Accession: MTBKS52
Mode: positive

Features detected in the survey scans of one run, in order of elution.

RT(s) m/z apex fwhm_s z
981 566.570 3.4e1 7 -
981 650.657 2.7e1 5 -
981 102.085 1.6e1 5 -
981 558.518 1.4e1 6 -
982 568.588 3.9e1 6 -
982 582.606 3.3e1 3 -
982 602.563 2.4e1 3 -
982 644.615 2.1e1 8 -
982 605.600 1.8e1 7 -
982 674.654 1.6e1 7 -
982 588.543 1.6e1 4 -
982 112.519 1.6e1 9 -
982 547.499 1.3e1 4 -
982 632.600 3.0e1 6 -
982 646.635 2.5e1 3 -
982 624.646 2.3e1 4 -
982 635.645 1.7e1 4 -
982 215.121 1.6e1 4 -
982 577.576 1.4e1 3 -
982 494.459 1.4e1 5 -
982 704.717 1.0e1 7 -
982 495.466 7.8e0 3 -
983 604.589 2.7e1 5 -
983 576.550 2.7e1 7 -
983 229.150 1.3e1 3 -
983 541.547 1.1e1 4 -
983 552.552 3.5e1 4 -
983 182.965 2.2e1 5 -
983 614.182 1.7e1 3 -
983 453.782 1.3e1 6 -
983 927.265 1.0e1 5 -
984 102.128 3.7e1 10 -
984 574.534 2.5e1 9 -
984 551.534 2.1e1 6 -
984 682.638 9.1e0 5 -
984 691.678 8.3e0 4 -
984 243.887 3.5e1 9 -
984 574.555 2.2e1 5 -
984 522.504 1.9e1 7 -
984 648.644 1.8e1 3 -
984 558.490 1.4e1 4 -
984 656.633 1.1e1 5 -
985 613.180 3.8e1 8 -
985 609.623 1.5e1 5 -
985 609.493 6.1e0 5 -
985 615.144 2.5e1 3 -
985 182.194 2.0e1 6 -
985 579.569 2.0e1 6 -
985 666.668 1.9e1 4 -
985 627.201 1.7e1 7 -
985 149.943 8.1e0 4 -
986 580.589 3.6e1 9 -
986 618.593 2.8e1 4 1
986 141.000 2.5e1 3 -
986 560.512 1.9e1 6 -
986 581.578 1.9e1 3 -
986 613.550 1.6e1 4 -
986 659.627 1.5e1 7 -
986 170.103 1.4e1 6 -
986 570.476 1.3e1 6 -
986 511.510 9.1e0 6 -
986 751.517 8.1e0 7 -
986 638.226 3.3e1 4 -
986 630.593 2.3e1 8 -
986 675.647 1.4e1 3 -
986 687.661 1.2e1 5 -
986 136.028 1.1e1 4 -
987 620.615 3.2e1 7 -
987 681.685 9.1e0 3 -
987 628.206 8.1e0 6 -
987 562.543 2.3e1 5 -
987 534.500 1.7e1 5 -
987 595.589 1.6e1 7 -
987 111.518 1.3e1 4 -
987 331.200 1.0e1 4 -
988 608.613 3.4e1 13 -
988 592.586 3.0e1 3 -
988 453.786 1.9e1 4 -
988 561.533 1.8e1 5 -
988 399.325 1.7e1 3 -
988 660.648 1.7e1 5 -
988 593.151 6.5e0 5 -
988 185.124 5.1e0 5 -
988 554.576 2.8e1 3 -
988 646.643 2.2e1 5 -
988 142.989 1.0e1 5 -
988 637.635 8.1e0 5 -
989 638.656 2.2e1 5 -
989 600.546 1.7e1 5 -
989 170.096 1.4e1 5 -
989 157.090 1.3e1 4 -
989 537.513 1.2e1 5 -
989 100.014 9.0e0 11 -
989 604.582 2.6e1 5 -
989 142.096 8.0e0 5 -
990 593.588 2.1e1 6 -
990 603.563 1.6e1 4 -
990 690.686 1.4e1 8 -
990 647.608 1.4e1 6 -
990 581.592 1.6e1 4 -
990 663.685 1.4e1 5 -
990 170.099 1.2e1 3 -
991 634.629 2.8e1 6 -
991 273.169 2.8e1 3 -
991 145.955 1.4e1 11 -
991 136.025 1.2e1 11 -
991 585.489 1.1e1 4 -
991 538.540 3.1e1 8 -
992 143.961 3.1e1 7 -
992 554.573 3.0e1 14 -
992 598.631 1.3e1 2 -
992 704.719 8.1e0 5 -
992 576.556 2.3e1 3 -
992 623.626 1.7e1 5 -
992 506.460 1.4e1 4 -
992 603.573 1.3e1 4 -
992 523.502 1.1e1 5 -
993 600.554 1.9e1 4 -
993 568.587 3.3e1 5 -
993 182.978 1.6e1 7 -
993 699.631 1.3e1 3 -
994 184.992 3.1e1 6 -
994 524.518 2.4e1 8 -
994 619.585 1.4e1 5 -
994 508.486 1.2e1 4 -
994 587.523 1.1e1 4 -
994 730.733 1.0e1 5 -
994 186.985 1.0e1 5 -
994 671.651 7.1e0 4 -
994 606.608 3.0e1 5 -
994 479.432 3.3e0 3 -
995 578.551 2.6e1 4 -
995 636.637 2.6e1 7 -
995 562.543 2.0e1 6 -
995 613.543 1.3e1 7 -
995 142.102 9.1e0 8 -
996 620.620 3.5e1 9 -
996 229.146 2.1e1 7 -
996 143.964 2.0e1 8 -
996 113.019 1.1e1 5 -
996 580.576 3.8e1 16 -
996 273.173 2.8e1 4 -
996 103.961 2.7e1 6 -
996 581.586 1.8e1 4 -
996 572.517 1.4e1 6 -
996 339.350 1.3e1 4 -
996 601.552 1.1e1 4 -
996 928.253 1.0e1 4 -
996 705.708 8.1e0 4 -
996 619.454 7.2e0 7 -
997 149.937 1.1e1 7 -
998 182.194 3.1e1 10 -
998 406.328 1.9e1 7 -
998 589.552 1.7e1 4 -
998 170.094 1.2e1 5 -
998 521.480 1.0e1 4 -
998 606.595 3.6e1 5 -
998 186.990 1.2e1 5 -
998 593.449 1.1e1 5 -
999 634.630 2.7e1 16 -
999 184.986 2.3e1 6 -
999 436.350 2.9e1 5 -
999 621.636 1.8e1 8 -
999 672.661 1.6e1 3 -
999 422.325 1.4e1 3 -
999 668.653 1.3e1 3 -
999 549.518 1.2e1 4 -
1000 596.615 3.1e1 3 -
1000 129.989 1.2e1 9 -
1000 564.563 2.5e1 6 -
1000 593.598 1.9e1 4 -
1000 537.499 1.3e1 5 -
1001 566.575 3.3e1 6 -
1001 660.642 1.9e1 12 -
1001 599.525 1.4e1 6 -
1001 372.315 1.2e1 4 -
1001 626.647 9.4e0 6 -
1001 783.592 3.6e1 3 1
1001 578.586 2.8e1 4 -
1001 630.585 1.6e1 4 -
1001 674.653 1.4e1 4 -
1001 105.960 1.4e1 5 -
1001 265.967 9.5e0 4 -
1002 524.512 2.3e1 3 -
1002 103.960 3.0e1 8 -
1002 552.560 2.8e1 3 -
1002 575.537 1.6e1 5 -
1002 535.497 1.5e1 6 -
1002 569.583 1.2e1 8 -
1003 624.628 1.7e1 5 -
1003 520.499 1.3e1 6 -
1003 576.555 2.4e1 7 -
1003 604.586 2.3e1 3 -
1003 565.554 1.7e1 7 -
1003 690.679 1.3e1 3 -
1003 570.598 1.0e1 6 -
1003 558.503 1.0e1 3 -
1004 608.611 2.8e1 7 -
1004 215.129 1.5e1 8 -
1004 102.086 1.4e1 3 -
